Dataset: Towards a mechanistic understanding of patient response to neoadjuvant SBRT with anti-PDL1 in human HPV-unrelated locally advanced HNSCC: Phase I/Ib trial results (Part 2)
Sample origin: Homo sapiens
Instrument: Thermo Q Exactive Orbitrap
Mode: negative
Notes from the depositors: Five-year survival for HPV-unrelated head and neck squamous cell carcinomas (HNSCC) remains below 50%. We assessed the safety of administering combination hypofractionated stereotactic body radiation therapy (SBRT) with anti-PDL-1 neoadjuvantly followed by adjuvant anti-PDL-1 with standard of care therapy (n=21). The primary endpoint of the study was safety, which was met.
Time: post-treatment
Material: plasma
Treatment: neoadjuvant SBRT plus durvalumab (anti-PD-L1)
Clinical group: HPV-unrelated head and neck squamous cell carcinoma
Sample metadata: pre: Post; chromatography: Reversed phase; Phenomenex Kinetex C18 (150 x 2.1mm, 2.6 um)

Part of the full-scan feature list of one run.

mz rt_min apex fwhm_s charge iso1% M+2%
239.077 1.83 6.1e6 5 1 4 7
448.307 1.83 1.8e6 2 1 29 5
507.223 1.83 1.1e6 2 1 29 -
171.102 1.83 7.4e5 6 1 10 -
253.108 1.83 6.4e5 1 2 27 -
134.893 1.83 5.0e5 4 - - -
178.086 1.83 2.4e5 2 - - -
221.067 1.83 2.1e5 5 - - -
564.331 1.83 1.9e5 5 1 34 -
228.160 1.84 1.3e6 2 1 11 -
207.105 1.84 4.8e5 10 1 7 -
568.362 1.84 3.6e5 9 1 32 7
115.075 1.84 2.6e5 13 - - -
582.378 1.84 2.0e5 9 1 31 7
173.117 1.85 6.8e5 2 1 9 -
540.331 1.85 8.9e5 3 1 27 5
554.346 1.85 4.7e5 4 1 28 5
182.988 1.88 1.0e7 2 1 3 -
112.984 1.88 3.4e6 2 1 2 -
221.121 1.88 1.6e6 10 - - -
228.994 1.88 1.1e6 2 - - -
144.044 1.88 5.8e5 2 1 8 -
229.144 1.88 4.6e5 2 1 13 -
243.009 1.88 3.4e5 1 - - -
241.144 1.88 2.8e5 5 1 14 -
242.176 1.89 5.7e6 2 1 14 -
277.184 1.91 5.5e5 3 1 14 5
265.148 1.93 3.6e6 2 1 13 -
297.153 1.93 1.1e6 2 1 17 5
187.133 1.93 6.0e5 2 1 9 -
619.289 1.93 2.2e5 2 1 32 -
291.200 1.94 3.5e5 2 1 15 -
351.203 1.94 1.9e5 8 1 19 -
311.169 1.94 1.8e6 2 1 19 4
243.160 1.94 1.4e6 2 1 14 -
170.073 1.97 3.1e6 2 1 13 -
554.346 1.97 2.4e6 3 1 30 6
540.331 1.97 2.2e6 3 1 28 5
325.184 1.97 1.3e6 2 1 20 4
169.065 1.97 1.3e6 2 - - -
158.036 1.97 9.7e5 2 1 9 -
185.096 1.97 7.6e5 2 1 15 -
229.087 1.97 3.6e5 2 1 17 -
293.179 1.98 2.5e5 2 - - -
165.091 1.98 3.0e5 2 1 10 -
339.200 1.99 6.8e5 2 1 20 4
368.073 1.99 1.9e5 2 - - -
293.176 2.01 3.2e5 3 1 20 -
580.362 2.02 4.1e5 3 1 32 -
566.346 2.02 3.8e5 3 1 30 -
143.107 2.06 9.7e5 2 1 8 -
465.304 2.06 2.9e5 2 - - -
157.122 2.13 8.3e5 2 - - -
94.003 2.18 4.6e5 17 - - -
121.051 2.18 4.3e5 24 - - -
65.997 2.18 4.2e5 17 - - -
95.024 2.18 4.0e5 19 - - -
110.035 2.18 2.4e5 22 - - -
109.003 2.18 2.4e5 17 - - -
123.019 2.18 2.2e5 17 - - -
136.014 2.19 2.8e5 18 - - -
100.998 2.20 6.9e5 16 - - -
103.016 2.20 5.2e5 5 1 5 -
80.000 2.20 5.5e5 16 - - -
171.138 2.21 9.3e5 2 - - -
143.035 2.24 1.2e6 17 - - -
134.035 2.24 1.0e6 18 - - -
159.030 2.24 1.0e6 17 - - -
145.014 2.24 9.9e5 17 - - -
158.046 2.24 6.2e5 18 - - -
144.019 2.24 5.5e5 17 - - -
186.041 2.24 4.9e5 17 - - -
146.035 2.24 4.8e5 17 - - -
173.046 2.24 4.6e5 18 1 10 -
146.046 2.24 4.1e5 17 - - -
119.024 2.24 3.5e5 18 - - -
171.030 2.24 3.3e5 17 1 9 -
144.030 2.24 3.2e5 17 - - -
160.025 2.24 2.5e5 16 - - -
200.057 2.24 2.4e5 17 - - -
132.030 2.24 2.4e5 16 - - -
133.998 2.24 2.3e5 15 - - -
148.014 2.24 1.9e5 17 - - -
141.019 2.24 1.5e6 16 1 7 3
156.030 2.24 7.9e5 17 1 8 -
155.035 2.24 7.5e5 17 - - -
142.015 2.24 6.7e5 16 1 6 -
182.046 2.24 5.9e5 16 1 8 -
142.040 2.24 2.9e5 17 - - -
158.035 2.24 2.8e5 15 - - -
167.035 2.24 2.7e5 15 - - -
157.014 2.24 2.4e5 17 - - -
140.024 2.24 2.2e5 16 - - -
154.027 2.24 2.1e5 5 - - -
183.041 2.25 3.0e5 17 - - -
166.015 2.25 3.0e5 15 - - -
169.038 2.25 2.5e5 15 - - -
158.010 2.25 2.2e5 16 - - -
155.023 2.25 2.0e5 13 - - -
131.035 2.27 3.9e6 17 1 6 3
